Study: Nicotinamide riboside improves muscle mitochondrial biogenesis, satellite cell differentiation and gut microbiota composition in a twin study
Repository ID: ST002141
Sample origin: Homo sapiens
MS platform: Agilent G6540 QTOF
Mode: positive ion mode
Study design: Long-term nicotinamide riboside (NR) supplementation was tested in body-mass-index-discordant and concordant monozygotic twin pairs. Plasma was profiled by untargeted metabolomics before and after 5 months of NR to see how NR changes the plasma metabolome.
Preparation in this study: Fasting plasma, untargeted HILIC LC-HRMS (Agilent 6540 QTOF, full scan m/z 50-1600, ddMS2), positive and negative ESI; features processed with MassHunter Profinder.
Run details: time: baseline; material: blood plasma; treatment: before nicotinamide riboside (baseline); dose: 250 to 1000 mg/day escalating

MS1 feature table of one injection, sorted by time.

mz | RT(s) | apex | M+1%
837.078 | 392 | 5.4e2 | -
146.082 | 392 | 5.0e2 | -
492.074 | 392 | 4.8e2 | -
640.114 | 393 | 3.4e3 | 25
839.070 | 393 | 3.1e3 | -
714.001 | 393 | 2.6e3 | -
84.044 | 393 | 2.6e3 | -
838.064 | 393 | 1.4e3 | -
115.087 | 393 | 8.6e2 | -
199.128 | 393 | 6.2e2 | -
890.098 | 393 | 5.7e2 | -
158.092 | 393 | 5.2e2 | -
210.160 | 393 | 4.7e2 | -
125.071 | 393 | 4.2e2 | -
866.111 | 393 | 4.0e2 | -
113.071 | 393 | 3.2e3 | -
198.085 | 393 | 2.5e3 | -
521.107 | 393 | 1.9e3 | -
515.045 | 393 | 1.7e3 | 22
867.115 | 393 | 1.7e3 | 56
544.093 | 393 | 1.3e3 | -
116.071 | 393 | 1.0e3 | -
1082.997 | 393 | 9.7e2 | 41
212.144 | 393 | 7.6e2 | -
543.087 | 393 | 7.2e2 | -
1080.986 | 393 | 5.5e2 | -
588.989 | 393 | 4.3e2 | -
628.495 | 393 | 4.0e2 | -
219.098 | 394 | 2.9e3 | -
136.112 | 394 | 9.8e2 | -
538.032 | 394 | 6.2e2 | -
157.136 | 394 | 4.3e2 | -
226.178 | 395 | 5.3e2 | -
809.933 | 395 | 4.8e2 | -
282.119 | 396 | 1.7e3 | -
370.001 | 396 | 7.4e2 | -
713.002 | 396 | 6.5e2 | -
712.007 | 396 | 5.1e2 | -
469.394 | 396 | 5.0e2 | -
261.108 | 396 | 4.9e2 | -
311.316 | 396 | 4.6e2 | -
372.346 | 396 | 4.3e2 | -
367.992 | 396 | 1.7e3 | -
691.023 | 396 | 1.3e3 | -
184.144 | 396 | 5.6e2 | -
322.286 | 396 | 4.6e2 | -
144.102 | 396 | 4.3e2 | -
735.983 | 397 | 8.9e2 | -
395.358 | 397 | 5.9e2 | -
453.399 | 397 | 5.0e2 | -
425.367 | 397 | 4.6e2 | -
468.091 | 397 | 4.6e2 | -
252.109 | 397 | 1.7e3 | -
390.982 | 397 | 9.3e2 | -
170.128 | 397 | 5.2e2 | -
142.096 | 397 | 5.0e2 | -
787.951 | 397 | 4.5e2 | -
514.086 | 398 | 6.9e2 | -
276.195 | 399 | 9.2e2 | -
736.989 | 399 | 8.7e2 | -
234.097 | 399 | 7.8e2 | -
382.993 | 399 | 6.5e2 | -
223.989 | 399 | 6.4e2 | -
146.082 | 399 | 5.1e2 | -
266.219 | 399 | 4.8e2 | -
786.958 | 399 | 4.5e2 | -
229.196 | 399 | 4.2e2 | -
90.935 | 399 | 4.0e2 | -
381.986 | 399 | 5.7e2 | -
571.465 | 399 | 5.1e2 | -
482.405 | 400 | 1.9e3 | -
382.379 | 400 | 1.3e3 | -
226.072 | 401 | 1.1e3 | -
365.106 | 401 | 8.2e2 | -
225.131 | 401 | 7.1e2 | -
310.311 | 401 | 1.9e3 | -
171.149 | 401 | 6.9e2 | -
746.960 | 401 | 6.4e2 | -
243.287 | 401 | 6.1e2 | -
724.982 | 401 | 4.9e2 | 62
157.170 | 402 | 4.7e2 | -
229.198 | 402 | 4.1e2 | -
377.325 | 402 | 5.6e2 | -
142.098 | 402 | 4.8e2 | -
181.132 | 402 | 4.2e2 | -
395.356 | 403 | 8.1e2 | -
394.165 | 404 | 1.1e3 | -
380.334 | 404 | 8.5e2 | -
227.173 | 404 | 6.5e2 | -
143.082 | 404 | 5.7e2 | -
266.222 | 404 | 5.3e2 | -
425.366 | 404 | 5.0e2 | -
128.081 | 404 | 4.8e2 | -
378.323 | 404 | 4.5e2 | -
675.674 | 404 | 4.5e2 | 64
316.321 | 404 | 4.2e2 | -
261.119 | 404 | 3.1e3 | -
255.038 | 404 | 2.7e3 | -
562.084 | 404 | 2.5e3 | -
477.119 | 404 | 1.3e3 | -
